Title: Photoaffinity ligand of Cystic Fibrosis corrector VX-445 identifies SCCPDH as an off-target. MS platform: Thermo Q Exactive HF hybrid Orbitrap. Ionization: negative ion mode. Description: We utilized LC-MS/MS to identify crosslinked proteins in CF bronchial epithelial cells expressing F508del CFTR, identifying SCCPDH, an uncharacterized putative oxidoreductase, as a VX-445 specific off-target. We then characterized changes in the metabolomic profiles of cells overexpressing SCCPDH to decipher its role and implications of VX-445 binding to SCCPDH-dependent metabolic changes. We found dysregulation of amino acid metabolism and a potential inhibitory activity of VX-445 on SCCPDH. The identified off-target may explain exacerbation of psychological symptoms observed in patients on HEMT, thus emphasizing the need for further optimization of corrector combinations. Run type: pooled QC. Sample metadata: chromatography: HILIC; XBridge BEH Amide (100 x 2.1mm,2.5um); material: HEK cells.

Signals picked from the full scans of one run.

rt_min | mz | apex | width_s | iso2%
7.35 | 341.004 | 4.8e4 | 20 | -
7.35 | 176.997 | 4.3e4 | 14 | -
7.35 | 243.924 | 4.1e4 | 12 | -
7.35 | 399.009 | 4.0e4 | 16 | -
7.35 | 273.017 | 3.9e4 | 15 | -
7.35 | 349.013 | 3.5e4 | 16 | -
7.35 | 188.981 | 3.1e4 | 17 | -
7.35 | 117.734 | 2.9e4 | 7 | -
7.35 | 305.023 | 2.9e4 | 15 | -
7.35 | 286.996 | 2.8e4 | 17 | -
7.35 | 467.015 | 2.5e4 | 11 | -
7.35 | 315.009 | 2.3e4 | 17 | -
7.35 | 380.999 | 2.3e4 | 15 | -
7.36 | 177.033 | 5.6e4 | 7 | -
7.36 | 267.010 | 4.0e4 | 15 | -
7.36 | 405.018 | 3.7e4 | 19 | -
7.36 | 433.012 | 3.3e4 | 18 | -
7.36 | 116.071 | 2.8e4 | 7 | -
7.36 | 387.027 | 2.8e4 | 14 | -
7.36 | 473.006 | 2.6e4 | 12 | -
7.36 | 192.989 | 2.5e4 | 12 | -
7.36 | 302.991 | 2.3e4 | 15 | -
7.37 | 358.136 | 2.3e5 | 5 | -
7.37 | 239.077 | 6.6e4 | 7 | -
7.37 | 903.465 | 6.5e4 | 9 | -
7.37 | 203.103 | 4.7e4 | 8 | -
7.37 | 142.050 | 3.5e4 | 8 | -
7.37 | 371.015 | 3.1e4 | 15 | -
7.37 | 301.102 | 2.7e4 | 5 | -
7.38 | 302.073 | 1.3e5 | 7 | -
7.38 | 308.998 | 3.9e4 | 86 | -
7.38 | 353.070 | 2.4e4 | 4 | -
7.39 | 275.054 | 2.2e5 | 7 | -
7.39 | 277.051 | 8.2e4 | 7 | -
7.39 | 146.987 | 3.1e4 | 17 | -
7.40 | 235.004 | 4.4e4 | 15 | -
7.40 | 147.029 | 2.7e4 | 13 | -
7.40 | 417.000 | 2.6e4 | 16 | -
7.40 | 149.045 | 2.5e4 | 9 | -
7.40 | 186.038 | 1.8e5 | 13 | -
7.40 | 144.991 | 4.9e4 | 14 | -
7.40 | 217.975 | 4.0e4 | 14 | -
7.40 | 136.964 | 2.7e4 | 13 | -
7.40 | 249.019 | 2.4e4 | 12 | -
7.41 | 243.098 | 1.8e5 | 6 | -
7.41 | 299.016 | 3.4e4 | 15 | -
7.41 | 276.057 | 2.4e4 | 4 | -
7.42 | 187.941 | 1.2e5 | 15 | -
7.42 | 260.958 | 8.0e4 | 5 | -
7.42 | 232.931 | 5.8e4 | 14 | -
7.42 | 216.087 | 4.7e4 | 7 | -
7.42 | 229.937 | 3.3e4 | 14 | -
7.43 | 112.040 | 7.8e4 | 5 | -
7.43 | 190.017 | 6.8e4 | 7 | -
7.43 | 515.017 | 2.4e4 | 14 | -
7.44 | 202.997 | 9.1e4 | 15 | -
7.44 | 191.019 | 9.0e4 | 12 | -
7.44 | 390.870 | 3.9e4 | 15 | -
7.44 | 220.988 | 3.4e4 | 14 | -
7.45 | 138.984 | 1.7e5 | 9 | -
7.45 | 321.050 | 8.3e4 | 6 | -
7.45 | 219.955 | 6.3e4 | 7 | -
7.45 | 110.024 | 5.6e4 | 7 | -
7.45 | 364.026 | 4.3e4 | 6 | -
7.45 | 347.075 | 3.9e4 | 4 | -
7.45 | 285.001 | 3.8e4 | 17 | -
7.47 | 240.051 | 1.1e5 | 6 | -
7.47 | 374.094 | 4.3e4 | 5 | -
7.47 | 462.004 | 3.3e4 | 13 | -
7.47 | 252.994 | 3.1e4 | 15 | -
7.47 | 414.985 | 2.9e4 | 5 | -
7.47 | 441.969 | 2.8e4 | 7 | -
7.47 | 432.014 | 2.5e4 | 8 | -
7.48 | 410.032 | 7.0e4 | 8 | -
7.48 | 357.104 | 2.8e4 | 6 | -
7.49 | 153.000 | 2.5e4 | 19 | -
7.49 | 663.116 | 3.9e4 | 8 | -
7.50 | 440.022 | 3.6e4 | 11 | -
7.52 | 194.012 | 4.2e4 | 6 | -
7.54 | 106.041 | 6.8e4 | 1 | -
7.55 | 290.088 | 4.8e4 | 8 | -
7.58 | 211.001 | 4.3e4 | 7 | -
7.61 | 229.083 | 3.4e4 | 6 | -
7.64 | 146.965 | 5.4e4 | 8 | -
7.64 | 162.838 | 4.4e4 | 8 | -
7.66 | 160.841 | 4.5e4 | 8 | -
7.66 | 164.956 | 2.5e4 | 17 | -
7.69 | 455.102 | 2.8e4 | 4 | -
7.70 | 377.086 | 6.3e4 | 5 | 29
7.71 | 387.115 | 1.5e5 | 5 | 4
7.71 | 404.105 | 7.6e4 | 4 | -
7.71 | 341.109 | 4.1e4 | 5 | -
7.73 | 213.049 | 1.2e5 | 4 | -
7.73 | 487.178 | 1.2e5 | 4 | -
7.73 | 265.021 | 4.5e4 | 4 | -
7.73 | 230.039 | 4.3e4 | 4 | -
7.73 | 244.986 | 3.8e4 | 5 | -
7.73 | 381.100 | 2.9e4 | 4 | -
7.73 | 391.056 | 2.9e4 | 3 | -
7.74 | 313.113 | 1.6e5 | 3 | -
7.74 | 135.029 | 1.4e5 | 8 | -
7.74 | 291.131 | 6.6e4 | 4 | -
7.74 | 331.995 | 5.1e4 | 4 | -
7.74 | 109.040 | 4.9e4 | 42 | -
7.74 | 164.038 | 3.9e4 | 6 | -
7.74 | 491.119 | 2.9e4 | 3 | -
7.74 | 243.039 | 2.8e4 | 4 | -
7.75 | 336.079 | 6.0e4 | 3 | -
7.75 | 146.058 | 4.6e4 | 4 | -
7.75 | 231.023 | 2.5e4 | 4 | -
7.76 | 314.097 | 2.0e5 | 4 | -
7.76 | 488.162 | 1.3e5 | 4 | -
7.76 | 101.072 | 3.3e4 | 7 | -
7.76 | 292.115 | 2.6e4 | 4 | -
7.76 | 201.088 | 2.6e4 | 8 | -
7.76 | 346.034 | 1.0e5 | 4 | 21
7.76 | 153.000 | 3.6e4 | 10 | -
7.79 | 506.098 | 4.2e4 | 8 | -
7.80 | 170.990 | 1.2e5 | 10 | -
7.80 | 359.045 | 5.4e4 | 9 | -
7.80 | 367.003 | 4.4e4 | 12 | -
7.80 | 371.000 | 3.0e4 | 7 | -
7.80 | 299.016 | 2.7e4 | 12 | -
7.80 | 266.005 | 1.2e5 | 9 | -
7.80 | 244.023 | 8.1e4 | 8 | -
7.80 | 168.027 | 6.8e4 | 12 | -
7.80 | 452.171 | 5.9e4 | 6 | -
7.80 | 331.046 | 5.9e4 | 8 | -
7.80 | 346.010 | 3.6e4 | 7 | -
7.80 | 478.099 | 3.5e4 | 4 | -
7.80 | 220.988 | 3.4e4 | 10 | -
7.80 | 381.019 | 3.3e4 | 9 | -
7.80 | 217.013 | 2.7e4 | 8 | -
7.80 | 287.987 | 2.6e4 | 10 | -
7.80 | 346.055 | 2.6e4 | 8 | -
7.80 | 297.942 | 2.4e4 | 9 | -
7.80 | 466.996 | 2.4e4 | 7 | -
7.81 | 369.000 | 1.2e5 | 9 | -
7.81 | 420.199 | 7.1e4 | 5 | -
7.81 | 115.003 | 6.9e4 | 17 | -
7.81 | 94.995 | 6.7e4 | 10 | -
7.81 | 338.026 | 5.6e4 | 9 | -
7.81 | 484.117 | 5.5e4 | 8 | -
7.81 | 129.019 | 5.4e4 | 6 | -
7.81 | 185.006 | 4.8e4 | 8 | -
7.81 | 267.010 | 4.3e4 | 11 | -
7.81 | 435.040 | 4.2e4 | 8 | -
7.81 | 353.026 | 2.5e4 | 10 | -
7.81 | 240.051 | 2.4e4 | 7 | -
7.81 | 511.079 | 2.4e4 | 7 | -
7.82 | 231.931 | 2.1e5 | 18 | -
7.82 | 293.099 | 1.4e5 | 6 | -
7.82 | 147.042 | 1.1e5 | 6 | -
7.82 | 202.997 | 6.5e4 | 10 | -
7.82 | 245.971 | 5.2e4 | 10 | -
7.82 | 214.033 | 4.8e4 | 10 | -
7.82 | 538.036 | 4.0e4 | 8 | -
7.82 | 232.932 | 3.1e4 | 4 | -
7.82 | 331.055 | 2.9e4 | 7 | -
7.82 | 461.007 | 2.8e4 | 7 | -
7.82 | 495.028 | 2.5e4 | 10 | -
7.83 | 316.044 | 6.5e4 | 7 | -
7.83 | 145.610 | 6.1e4 | 5 | -
7.83 | 187.941 | 5.2e4 | 19 | -
7.83 | 90.010 | 5.1e4 | 153 | -
7.83 | 146.482 | 5.1e4 | 4 | -
7.83 | 317.006 | 4.7e4 | 11 | -
7.83 | 188.981 | 4.2e4 | 9 | -
7.83 | 399.009 | 3.5e4 | 12 | -
7.83 | 283.003 | 2.7e4 | 4 | -
7.83 | 211.006 | 2.6e4 | 8 | -
7.84 | 118.050 | 1.2e5 | 8 | -
7.84 | 285.000 | 4.1e4 | 12 | -
7.84 | 466.977 | 3.7e4 | 8 | -
7.84 | 252.994 | 3.1e4 | 9 | -
7.84 | 444.995 | 2.9e4 | 8 | -
7.84 | 390.870 | 2.8e4 | 19 | -
7.84 | 331.022 | 2.7e4 | 10 | -
7.84 | 411.009 | 2.7e4 | 10 | -
7.84 | 111.008 | 2.6e4 | 7 | -
7.84 | 130.039 | 2.5e4 | 8 | -
7.84 | 302.990 | 2.4e4 | 8 | -
7.85 | 516.053 | 4.9e4 | 8 | -
7.85 | 74.025 | 4.8e4 | 8 | -
7.85 | 235.004 | 4.1e4 | 12 | -
7.85 | 171.006 | 3.0e4 | 8 | -
7.85 | 343.995 | 2.9e4 | 7 | -
7.87 | 286.974 | 1.2e5 | 9 | -
7.87 | 414.079 | 9.9e4 | 4 | -
7.87 | 491.094 | 4.1e4 | 3 | -
7.87 | 334.997 | 3.7e4 | 10 | -
7.87 | 463.022 | 2.5e4 | 12 | -
7.87 | 296.998 | 2.4e4 | 10 | -
7.88 | 436.060 | 2.5e4 | 4 | -
7.89 | 243.027 | 3.0e4 | 6 | -
7.90 | 96.969 | 1.8e5 | 1 | -
7.90 | 231.023 | 3.6e4 | 5 | -
7.91 | 131.045 | 2.2e5 | 2 | -
7.91 | 96.970 | 1.8e5 | 6 | -
7.91 | 236.015 | 2.8e4 | 16 | -
